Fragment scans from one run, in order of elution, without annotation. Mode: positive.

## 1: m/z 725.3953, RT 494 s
59.0607|0.68
203.1812|1.26
333.3541|3.23
351.3471|0.83
351.3643|4.98
362.2683|7.59
364.2709|2.53
542.4810|9.28
627.5293|3.33
666.4574|4.57
666.4683|1.14
666.4839|7.35
725.3949|100.00

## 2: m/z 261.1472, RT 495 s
54.9846|8.86
54.9940|19.95
98.9751|100.00
99.9714|5.98
99.9815|45.46
140.0040|22.47
141.0100|39.04
141.0440|28.39
159.0367|15.08
160.0006|24.56
160.0370|17.00
201.0653|25.42
201.0952|4.24

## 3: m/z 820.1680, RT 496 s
184.0734|100.00
185.0765|24.45
186.0780|23.53
187.0803|6.80
762.5966|25.58
764.5892|7.10
801.6669|12.88
801.6933|5.25
802.6730|7.94
802.7008|11.32
803.7121|8.85
815.6965|22.15
816.6960|22.46
820.1676|17.51

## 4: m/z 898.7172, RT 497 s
88.1151|4.11
184.0715|7.51
601.5349|2.01
655.6003|8.05
779.5977|8.69
779.6163|7.25
797.6699|3.48
815.6674|16.69
815.7076|27.91
837.6718|2.37
837.7081|1.78
838.6774|100.00
839.6149|5.15
840.6445|12.09

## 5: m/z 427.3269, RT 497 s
69.0747|1.86
79.0562|0.80
118.9207|2.20
162.9454|17.25
185.1203|1.22
222.0189|5.34
240.0267|2.08
264.2635|8.28
264.2792|8.75
308.2049|0.79
376.3828|1.74
376.4007|2.61
418.3209|22.66
427.3265|100.00

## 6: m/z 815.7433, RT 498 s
86.0984|4.68
104.1082|1.83
125.0004|12.93
166.0632|2.83
184.0728|100.00
184.8586|9.22
184.9667|5.76
185.0650|9.04
185.1681|7.07
264.2679|1.82
614.6212|3.02
738.6117|2.92
797.6855|41.25
813.0946|19.28

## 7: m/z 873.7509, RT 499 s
184.0734|16.69
797.6874|1.06
815.6957|100.00
873.7477|14.17

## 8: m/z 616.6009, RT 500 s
262.2527|16.66
280.2638|4.15
313.2739|13.49
314.2788|21.96
315.2817|14.97
341.3058|13.07
342.3122|23.57
343.3101|20.42
579.5296|2.70
580.5523|4.17
581.5401|100.00
598.5908|4.78
599.5394|2.18
616.5923|75.44

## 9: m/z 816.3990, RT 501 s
86.0983|2.61
125.0005|7.13
166.0629|1.25
184.0734|100.00
184.9623|2.23
185.0757|31.21
615.6257|1.16
739.6185|1.36
797.6910|1.86
798.6921|20.05
814.0974|12.15

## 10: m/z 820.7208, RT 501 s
184.0740|13.72
185.0770|5.65
186.0789|5.30
187.0810|1.70
188.0836|0.67
198.0901|0.90
637.6582|0.60
761.6328|1.43
762.5942|4.92
798.6932|0.57
802.6799|0.69
816.6991|1.97
816.7239|1.07
820.7121|100.00

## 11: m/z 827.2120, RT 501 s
184.0732|65.97
185.0778|3.40
198.0884|3.88
614.6182|1.85
654.6143|17.15
655.6213|12.84
778.6045|33.68
779.6143|26.99
780.6133|3.41
797.6462|2.80
810.6075|6.62
815.6976|97.18
816.7006|100.00
817.6993|17.05

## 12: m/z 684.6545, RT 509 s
60.0480|1.61
281.0686|2.07
282.2774|7.33
298.2796|1.07
300.2863|1.74
334.3039|1.27
384.3806|1.36
429.0882|1.60
430.0711|1.92
630.6134|1.55
648.6238|13.13
666.6278|34.08
666.6496|12.98
684.6464|100.00

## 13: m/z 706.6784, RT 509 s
59.0627|11.82
184.0733|5.49
185.0786|0.55
186.0776|0.79
262.2516|0.55
409.3346|0.51
605.6077|0.87
612.6284|0.57
630.6177|3.78
648.6238|1.47
688.6896|0.79
704.4210|0.73
706.6788|100.00

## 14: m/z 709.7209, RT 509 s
59.0643|5.00
88.1139|17.21
184.0765|3.07
264.2616|2.49
590.5445|2.66
590.5670|1.07
604.6078|11.04
622.6143|8.75
674.6517|2.28
674.6799|1.14
692.5991|1.73
692.6746|1.73
692.6984|1.73
709.7130|100.00

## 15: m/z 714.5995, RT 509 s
311.2303|6.65
313.2794|6.67
369.3373|64.65
385.2677|12.55
417.2925|9.07
441.3034|10.46
443.3220|8.50
575.4949|12.27
575.5140|10.01
599.4993|37.06
679.5406|6.49
679.5663|18.76
697.6017|15.99
714.5979|100.00

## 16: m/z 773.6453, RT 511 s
184.0720|18.48
185.0711|0.79
198.0902|1.55
604.5463|0.74
614.6236|1.76
632.5750|2.52
632.6311|6.09
656.6323|1.46
670.6199|1.53
672.6213|0.68
674.6303|0.68
714.4506|1.25
755.6320|1.03
773.6355|100.00

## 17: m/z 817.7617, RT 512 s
86.0984|1.74
125.0003|5.05
184.0734|100.00
185.0762|38.09
186.0779|15.81
799.6939|12.09
815.0986|8.56

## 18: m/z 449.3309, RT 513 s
59.0640|45.56
88.1131|1.46
350.3550|2.81
366.1855|2.05
366.2570|1.23
407.1880|1.30
410.3338|10.10
410.3612|3.91
419.3379|24.37
420.3265|1.76
428.3313|4.77
428.8141|1.33
428.8329|6.11
449.3356|100.00

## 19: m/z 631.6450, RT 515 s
250.2533|9.48
251.2575|5.97
262.2535|100.00
263.2568|80.31
280.2637|13.11
281.2671|10.91
368.3881|2.73
369.3925|3.43
601.6087|9.69
613.6087|42.35
629.6050|2.87

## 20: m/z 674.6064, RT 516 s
173.1350|4.50
175.1459|5.43
215.1812|7.39
262.2537|22.64
313.2519|17.48
345.3460|4.06
387.2901|37.35
389.2939|5.74
389.3034|3.93
639.5516|12.84
639.5780|17.77
656.6313|42.72
657.5809|76.66
674.6159|100.00

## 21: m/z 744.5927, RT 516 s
161.1305|1.15
177.1614|1.15
184.0733|9.91
197.0818|12.32
237.1121|2.36
303.1570|1.21
441.2904|1.21
603.5347|25.34
629.5368|1.95
645.5010|1.70
709.5394|1.15
727.5389|2.45
727.5621|6.81
744.5855|100.00

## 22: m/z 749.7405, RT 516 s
102.1285|22.54
184.0729|30.42
185.0760|6.59
198.0878|5.25
262.2528|12.06
263.2583|9.05
386.2731|6.08
608.5009|9.04
614.6091|6.53
630.6177|20.42
631.6229|27.92
632.6199|84.72
650.6330|50.64
749.7441|100.00

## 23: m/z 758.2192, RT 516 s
147.0660|1.13
184.0735|25.02
207.0304|1.14
221.0833|3.40
266.9984|1.33
281.0494|17.48
326.9566|1.64
341.0187|7.86
355.0680|4.60
415.0371|4.56
429.0889|7.88
503.1049|13.50
756.1411|1.05
758.2168|100.00

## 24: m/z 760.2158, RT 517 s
184.0731|51.47
221.0829|2.05
281.0479|7.11
282.0508|3.13
283.0500|3.37
341.0175|3.28
343.0143|1.98
417.0380|2.22
429.0880|2.25
430.0808|1.98
431.0843|3.68
503.1075|2.50
505.1086|5.99
760.2111|100.00

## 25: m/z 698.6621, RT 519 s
59.0628|2.46
207.0319|1.73
221.0818|4.43
264.2697|2.06
281.0498|2.49
282.2792|3.42
295.1035|2.18
300.2911|2.60
369.1270|3.49
634.6682|2.72
639.4363|1.27
662.6425|8.10
680.6505|35.84
698.6605|100.00

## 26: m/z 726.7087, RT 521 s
59.0632|8.52
88.1138|4.74
197.0811|3.09
235.0959|28.78
364.2660|2.06
365.2648|1.97
543.4797|2.73
585.4962|1.97
585.5259|3.67
662.4948|2.36
667.4661|1.96
667.4932|6.94
708.6757|2.38
726.7053|100.00

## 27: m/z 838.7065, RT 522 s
184.0742|2.69
238.0529|2.63
653.5483|3.06
654.6135|7.55
655.6182|48.14
778.6077|9.89
779.6088|100.00
780.5521|2.74

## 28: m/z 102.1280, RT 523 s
53.0061|0.88
57.0738|0.92
58.0685|5.12
59.9005|0.66
60.0478|52.49
60.0845|36.30
72.0856|1.20
74.0993|3.74
84.0832|0.82
102.1294|100.00

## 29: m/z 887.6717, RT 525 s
59.0635|2.38
183.0658|2.03
184.0704|13.31
642.4468|2.03
786.6050|4.45
792.6066|2.25
792.6413|2.25
794.6072|3.38
829.7100|100.00
851.7074|2.92
852.6986|8.17
855.7220|1.75
869.6884|3.54
887.6746|30.35

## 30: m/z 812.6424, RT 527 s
184.0726|100.00
185.0762|10.42
197.0812|4.61
341.3039|9.05
627.5317|85.76
753.5402|4.00
794.6448|4.49
794.6844|5.71
795.6075|6.72

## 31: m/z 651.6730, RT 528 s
252.2679|3.49
253.2717|2.32
264.2689|31.76
265.2722|25.51
282.2783|5.07
283.2821|4.07
369.3932|1.16
603.6223|3.50
615.6254|13.77
633.6348|100.00

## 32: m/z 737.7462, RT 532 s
88.1137|39.06
184.0740|0.63
252.2700|0.57
264.2692|6.21
282.2798|0.77
614.6259|2.84
632.6317|34.77
650.6397|13.62
735.3984|0.85
737.7474|100.00

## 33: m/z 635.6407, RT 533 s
253.2690|1.11
254.2728|0.98
264.2693|6.75
265.2722|13.13
266.2755|9.48
267.2802|2.20
269.3026|1.11
282.2815|1.47
283.2836|2.31
284.2880|1.36
605.6276|1.71
617.6348|10.83
633.6219|1.23
635.6432|100.00

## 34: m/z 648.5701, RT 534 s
117.0698|4.54
135.1144|5.04
143.0901|5.76
163.1454|4.75
229.1944|5.47
250.2548|6.10
262.2526|32.94
280.2607|11.52
298.2646|6.66
613.5568|11.93
630.5757|4.84
630.6188|100.00
632.6217|9.09
646.4240|6.12

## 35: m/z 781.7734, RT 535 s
86.0984|2.32
132.0755|3.14
132.1384|100.00
184.0728|19.68
222.0758|3.43
598.4805|3.52
624.5031|3.05
651.5747|2.20
722.4529|3.48
722.4788|2.32
746.6229|7.41
764.6180|2.38
779.2448|3.01
781.7750|56.01

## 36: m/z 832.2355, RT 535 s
184.0722|42.27
185.0792|3.95
221.0872|4.43
267.0014|2.85
281.0508|9.29
341.0164|2.98
355.0706|22.91
369.3520|5.29
415.0385|3.71
429.0824|3.77
503.1150|2.67
690.6426|6.71
691.6471|13.21
832.2422|100.00

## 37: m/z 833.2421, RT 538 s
184.0733|7.56
221.0841|3.52
281.0508|5.67
282.0509|2.91
341.0180|2.07
355.0696|14.92
356.0692|11.94
415.0349|1.50
416.0360|1.40
429.0882|2.18
430.0891|1.99
503.1078|1.71
504.1081|2.67
833.2383|100.00

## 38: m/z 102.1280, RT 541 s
53.0060|1.07
57.0738|1.06
58.0678|6.92
59.8997|0.74
60.0478|42.26
60.0847|39.89
61.0685|0.60
72.0833|0.98
74.0989|4.01
84.0831|0.93
102.1296|100.00

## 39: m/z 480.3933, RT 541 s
88.1132|64.40
89.1177|30.76
90.1165|1.52
223.0676|4.78
281.0508|6.71
372.9654|10.82
385.0012|4.71
480.3993|100.00

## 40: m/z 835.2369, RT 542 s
184.0716|100.00
185.0747|18.22
221.0825|9.93
281.0548|9.64
355.0698|28.86
356.0726|21.08
357.0696|20.76
417.0411|11.94
505.0956|13.64
562.4521|9.60
601.5307|11.58
652.5861|10.34
734.5692|15.40
776.5850|31.05

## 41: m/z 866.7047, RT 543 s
183.0656|2.39
184.0747|2.83
262.0504|1.41
577.5170|1.09
682.6257|0.99
683.6506|3.64
683.6714|1.95
806.5106|2.31
807.6386|10.93
808.5788|8.03
808.6207|1.46
849.6733|3.33
849.7164|1.91
866.7047|100.00

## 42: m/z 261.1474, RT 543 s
98.9765|100.00
99.9775|39.40
140.0003|18.25
140.0053|15.32
141.0101|18.99
141.0406|6.10
143.1508|6.38
158.9984|8.40
159.0371|26.88
159.9999|23.60
160.0346|33.72
200.0586|7.54
201.0250|22.67
201.0616|49.12

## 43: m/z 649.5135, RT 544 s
88.1141|1.21
262.2530|4.96
263.2561|5.13
264.2778|2.10
265.2695|1.74
280.2681|1.32
281.2674|1.04
282.2804|4.57
283.2841|2.65
562.3939|7.74
613.6145|2.23
631.6180|20.70
631.6595|1.41
649.5135|100.00

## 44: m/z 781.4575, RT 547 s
182.0798|2.09
183.0816|0.99
184.0717|3.30
185.0762|1.07
340.0101|1.21
389.4114|1.69
407.4234|3.17
598.4897|1.71
722.4639|1.22
722.5227|1.09
746.6158|0.69
764.4201|0.84
764.5005|0.56
781.4531|100.00

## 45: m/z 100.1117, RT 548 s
53.0062|1.05
53.0436|4.54
54.8934|2.49
55.0578|100.00
56.0497|1.80
57.0682|1.09
58.0313|3.55
58.0693|5.20
59.0531|2.21
67.0566|2.75
83.0874|80.03
98.0633|1.90
100.1144|95.70

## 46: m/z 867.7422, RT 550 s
88.1144|18.12
184.0712|36.22
551.4957|17.05
627.5269|41.25
684.6687|19.01
768.5599|13.42
808.5910|12.39
808.6490|69.46
808.6824|20.65
809.5893|100.00
832.7307|19.57
850.6423|31.06
850.6755|12.71
850.7798|25.42

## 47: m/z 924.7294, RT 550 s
184.0715|42.21
197.0764|26.21
201.1599|52.94
262.0520|63.80
623.5126|41.44
825.6274|35.75
846.6433|24.14
853.7156|36.36
866.7180|36.64
889.7139|74.22
889.7686|37.11
892.6928|74.33
907.7387|100.00
916.6044|50.22

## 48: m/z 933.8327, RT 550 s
59.0625|20.25
88.1142|8.66
184.0701|5.35
506.4893|4.51
633.5015|4.48
634.5210|5.61
660.5374|4.58
796.6345|11.31
846.6905|29.33
854.6904|100.00
882.7369|14.55
882.7747|11.90
898.7794|5.34
915.8769|6.74

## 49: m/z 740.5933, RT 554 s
203.1794|1.83
208.0984|2.74
210.1143|1.65
264.1603|1.39
310.3052|1.25
313.2753|5.41
332.2214|1.61
350.3440|2.12
599.5005|85.99
625.5058|2.18
722.6949|5.83
722.7280|1.19
723.4794|1.43
740.5953|100.00

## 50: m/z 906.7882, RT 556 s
59.0631|1.49
184.0726|2.75
281.0508|2.14
341.0161|2.63
355.0651|4.63
356.0699|2.83
429.0868|5.73
430.0891|4.72
579.5350|4.98
605.4749|5.77
633.5064|5.50
848.6921|11.58
889.7638|2.29
906.7787|100.00

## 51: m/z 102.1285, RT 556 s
53.0047|1.26
57.0730|0.93
58.0680|8.70
60.0478|52.34
60.0842|38.60
72.0816|1.19
74.0988|4.49
102.1290|100.00

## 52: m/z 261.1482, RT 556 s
98.9777|100.00
99.9802|11.76
140.0031|29.24
141.0043|33.54
141.0398|27.94
158.9954|16.32
159.0314|17.81
160.0017|32.31
160.0348|26.80
201.0267|3.34
201.0586|20.02
220.0630|13.96
220.0896|13.96
226.1142|3.54

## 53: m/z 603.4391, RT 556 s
133.1034|2.33
147.1171|1.57
189.1667|1.39
197.0797|28.98
237.1090|2.01
271.2422|1.76
299.2754|1.85
325.2985|1.72
393.3519|2.12
507.3410|1.74
547.3667|2.37
571.4099|4.12
585.4221|5.82
603.4359|100.00

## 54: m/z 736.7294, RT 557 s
178.9968|6.65
184.0730|100.00
185.0759|27.21
186.0768|10.77
431.2874|9.89
435.3485|26.05
439.3784|37.37
463.3737|23.74
465.3968|11.65
493.4233|12.37
575.5079|27.82
603.5341|33.56
701.5737|27.07
701.6049|7.29

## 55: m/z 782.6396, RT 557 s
149.1327|8.30
163.1473|5.76
167.0694|36.63
177.1651|6.15
184.0730|100.00
189.1625|4.69
203.1776|5.16
207.1008|6.75
599.4983|5.58
683.5465|5.03
723.4882|9.17
747.6042|5.51
765.6105|78.42
780.0693|7.49

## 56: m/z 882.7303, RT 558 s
88.0774|0.86
88.1139|34.67
235.0959|1.79
794.6173|1.51
795.6179|12.49
879.9213|0.81
882.7288|100.00

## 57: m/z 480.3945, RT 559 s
88.1133|100.00
89.1160|27.66
90.1247|1.60
197.0780|2.36
281.0529|3.76
372.9686|3.25
420.8122|4.60
480.3991|83.35

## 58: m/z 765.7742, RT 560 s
102.1282|8.46
167.0699|25.99
184.0718|15.57
409.2562|6.71
580.5427|11.43
597.5450|8.11
623.5086|10.70
624.5016|100.00
683.5461|6.87
709.5353|7.73
733.5662|9.47
733.5986|10.49
737.6088|7.88
747.6092|7.78

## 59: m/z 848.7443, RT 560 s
184.0732|34.42
185.0765|8.60
186.0788|3.02
264.2693|30.36
282.2796|3.29
502.4976|7.97
520.5078|100.00
575.4954|2.64
761.5873|9.10
790.6238|2.80
830.7296|2.28
845.9932|2.09

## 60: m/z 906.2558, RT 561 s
207.0314|1.43
221.0833|3.37
266.9978|1.18
281.0496|4.32
295.0991|1.20
326.9693|0.62
341.0175|5.97
355.0684|13.75
400.9786|0.72
415.0377|1.14
429.0874|19.30
489.0618|0.70
503.1071|2.00
906.2577|100.00

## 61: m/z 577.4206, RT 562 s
135.1186|2.17
149.1343|1.91
154.0642|1.51
161.1303|1.67
175.1478|1.41
177.1618|1.36
181.0825|1.67
197.0800|37.89
237.1098|3.35
263.1254|1.65
527.3837|1.92
545.3939|3.55
559.4132|4.53
577.4217|100.00

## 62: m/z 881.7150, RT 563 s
88.1143|5.26
184.0752|6.30
235.0957|21.04
627.5280|4.53
780.5514|7.57
793.5955|4.07
794.5818|12.95
794.6154|48.51
817.5935|5.68
817.6473|8.26
822.5846|7.25
848.5377|5.26
849.5988|4.21
881.7050|100.00

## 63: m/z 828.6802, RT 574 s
149.1329|1.26
163.1478|0.94
183.0991|0.90
196.0725|1.00
203.1780|0.84
211.0966|36.67
217.1956|0.80
251.1270|1.14
613.5696|5.01
623.4984|0.81
645.4857|6.00
769.4762|7.05
811.6558|3.17
828.6848|100.00

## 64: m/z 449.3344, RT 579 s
59.0621|84.81
88.1141|2.05
102.1280|1.84
328.9957|2.64
350.3396|8.17
366.2123|4.87
449.3401|100.00

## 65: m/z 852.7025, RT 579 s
184.0726|2.23
507.4417|8.59
520.5054|9.03
579.4370|4.27
623.4938|4.72
792.6146|2.45
793.6409|4.59
794.6021|3.33
794.6379|11.18
794.6699|3.17
817.6400|2.07
817.6779|2.05
820.5834|2.63
852.6939|100.00

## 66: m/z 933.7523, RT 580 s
59.0629|2.76
184.0707|2.56
331.1462|1.33
605.4545|1.48
627.5223|1.35
627.5490|1.71
628.5472|1.79
629.5482|2.15
846.6939|23.97
846.8315|2.36
875.7181|2.11
916.6884|1.73
930.6719|1.31
933.7628|100.00

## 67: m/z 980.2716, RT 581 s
207.0306|1.11
221.0850|2.98
281.0529|7.62
291.2335|1.41
295.1035|1.54
341.0177|3.99
355.0716|7.76
415.0399|1.35
429.0907|10.70
503.1073|8.26
655.5002|1.19
963.2495|1.40
963.7305|22.67
980.2768|100.00

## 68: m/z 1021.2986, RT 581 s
59.0636|3.54
184.0728|7.59
623.4996|1.59
693.4913|3.82
1018.4335|2.44
1021.3024|100.00

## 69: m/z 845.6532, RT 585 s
184.0725|10.91
545.4461|2.07
547.4626|5.34
548.4686|6.28
574.4957|2.62
576.5017|2.26
599.4915|3.84
602.5112|2.46
628.5444|3.07
758.5663|38.31
787.5958|7.71
787.6744|2.37
828.7016|5.14
845.6654|100.00

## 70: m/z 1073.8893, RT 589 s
184.0724|12.93
717.4822|0.56
745.5131|1.17
767.6497|0.69
791.6231|0.59
793.6340|1.78
795.6745|1.47
1073.8969|100.00

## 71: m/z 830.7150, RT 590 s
184.0726|11.98
531.4415|2.30
533.4540|9.10
535.4682|3.22
559.4658|4.23
561.4871|5.92
571.4688|5.08
573.4910|3.00
575.4997|3.10
585.4844|2.02
601.5186|2.70
771.4847|3.03
813.6973|3.33
830.7132|100.00

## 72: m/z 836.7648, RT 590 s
88.1133|20.86
184.0734|36.91
551.4953|5.57
651.5291|49.77
652.5897|6.24
653.6027|44.13
734.5633|7.76
735.5678|28.56
735.5981|7.08
749.5297|10.20
749.6097|6.34
776.5891|7.16
777.5866|88.16
836.7661|100.00

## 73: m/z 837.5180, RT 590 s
88.1120|6.56
184.0707|5.07
623.5012|3.31
652.5145|3.17
652.5419|9.97
654.6135|39.51
654.6487|3.39
736.5666|7.19
778.6087|100.00
834.9775|4.31
835.0165|10.12
837.5225|54.80

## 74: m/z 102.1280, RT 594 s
53.0066|1.19
57.0737|1.97
58.0680|10.83
59.9007|1.16
60.0477|46.29
60.0847|37.55
61.0679|0.73
72.0823|1.74
74.0981|8.72
84.0858|0.78
102.1294|100.00

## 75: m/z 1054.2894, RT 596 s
102.1315|1.18
221.0857|3.31
281.0530|4.58
341.0143|1.49
355.0698|10.59
415.0353|2.07
429.0843|7.25
503.1044|4.70
577.1263|2.46
973.6929|1.26
973.7282|5.65
1037.2605|2.91
1050.9019|1.23
1054.2904|100.00

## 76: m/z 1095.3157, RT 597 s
59.0635|13.39
184.0772|4.30
1095.3009|100.00

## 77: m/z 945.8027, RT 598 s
313.2739|7.23
599.4998|61.00
600.5035|100.00
623.4977|24.31
624.5030|42.17
625.5192|5.22
626.5173|12.43
646.4885|5.10
647.5049|5.62
648.4991|15.54
650.5156|5.16
671.4977|10.01
672.5031|26.11
928.7454|41.54

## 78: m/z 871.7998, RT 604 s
523.4688|12.89
524.4712|19.29
552.5046|13.48
572.4707|17.62
573.4843|39.36
574.4881|76.15
575.5002|49.03
576.5032|92.51
578.5183|17.31
597.4846|41.82
598.4880|93.32
600.5009|15.13
626.5179|19.16
854.7260|100.00

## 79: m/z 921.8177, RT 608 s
311.2374|6.95
312.2406|4.12
313.2729|4.91
575.5021|65.12
576.5052|100.00
578.5195|3.94
599.5023|3.89
600.5051|6.55
623.5026|14.28
624.5054|32.22
647.5015|14.70
648.5052|33.63
904.7436|35.20
918.8243|4.18

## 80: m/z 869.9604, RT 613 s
59.0663|3.13
88.1151|3.82
102.1322|9.98
167.0741|3.94
181.0890|2.74
184.0712|12.03
522.4843|4.65
523.4650|36.07
524.4893|20.97
627.5244|25.47
768.5552|67.69
782.5621|100.00
851.8278|17.82
852.7186|8.91

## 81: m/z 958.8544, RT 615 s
102.1286|1.47
250.2490|1.32
262.2520|12.56
280.2615|1.71
600.6016|1.70
612.6060|7.14
630.6149|100.00
927.7380|2.81
958.8518|35.30

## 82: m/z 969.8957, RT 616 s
88.1135|100.00
89.1166|11.19
184.0717|11.94
624.5034|6.59
966.7664|4.10

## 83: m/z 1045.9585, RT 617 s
88.1132|7.46
140.0681|0.77
262.2505|1.87
612.6063|1.28
630.6154|14.07
653.5308|0.73
862.7996|2.71
903.7530|0.96
958.8428|1.23
958.8705|2.12
977.7524|0.89
986.7620|0.90
1028.7186|0.77
1045.9503|100.00

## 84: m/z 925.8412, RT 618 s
577.5168|19.78
578.5195|47.09
579.5230|34.23
580.5280|23.25
601.5161|20.82
602.5188|37.05
604.5355|15.49
625.5132|38.62
626.5190|64.93
627.5317|23.41
628.5352|52.80
651.5291|21.80
652.5336|44.13
908.7727|100.00

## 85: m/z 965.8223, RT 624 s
59.0635|2.29
102.1284|2.71
611.5418|1.11
618.5828|1.67
635.5238|0.88
637.5657|1.19
650.5144|1.08
880.7371|17.63
905.7563|1.93
907.7789|0.90
956.7490|1.77
956.7853|1.00
962.7351|0.93
965.8177|100.00

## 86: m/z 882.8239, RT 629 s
311.2374|4.05
313.2534|5.48
535.5071|100.00
537.5223|62.59
561.5206|9.15
583.5055|14.45
585.5233|4.17
609.5232|21.56
611.5380|35.88
623.4996|22.32
625.5134|5.98
637.5560|3.98
651.5336|6.77
865.7606|63.21

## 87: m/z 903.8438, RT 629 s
576.5031|4.07
577.5114|2.56
578.5190|5.65
600.5004|3.86
601.5131|15.61
602.5175|25.46
603.5308|54.50
604.5347|100.00
605.5428|21.54
606.5474|28.72
629.5433|7.62
630.5455|12.67
886.7843|23.60
900.9278|2.62

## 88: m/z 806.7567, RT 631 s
184.0732|100.00
507.4770|3.09
509.4899|58.40
533.4904|72.55
535.5047|8.64
537.5250|20.64
547.4698|18.02
561.5203|67.74
563.5409|9.40
575.4983|7.97
589.5500|3.80
789.7314|11.66
803.9851|3.32
806.7560|44.32

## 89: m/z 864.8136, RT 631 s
563.4962|20.67
564.5064|13.67
565.5134|70.58
566.5189|45.41
567.5217|46.12
575.5022|11.34
576.5063|33.07
577.5099|85.53
578.5175|11.10
579.5224|13.75
590.5168|28.64
591.5242|100.00
593.5431|11.61
806.5618|18.72

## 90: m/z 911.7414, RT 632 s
561.5215|2.68
562.5236|9.94
563.5294|16.28
564.5369|12.98
565.5453|6.30
566.5490|3.47
612.5402|6.10
613.5446|7.32
614.5528|5.49
651.5206|4.68
652.5284|3.68
829.7236|9.36
894.7870|23.69
911.7458|100.00

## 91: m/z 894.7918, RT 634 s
88.1133|37.81
184.0730|5.49
311.2393|6.70
549.5223|100.00
551.5048|5.67
595.5133|7.77
609.5146|6.97
621.4981|5.46
635.5012|5.32
649.5070|10.71
807.5689|33.80
829.6738|7.43
877.7624|17.35
888.7445|6.80

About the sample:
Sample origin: Mus musculus
Enos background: +/+
Genotype: db/db
Material: kidney
Health: diabetic
Dataset: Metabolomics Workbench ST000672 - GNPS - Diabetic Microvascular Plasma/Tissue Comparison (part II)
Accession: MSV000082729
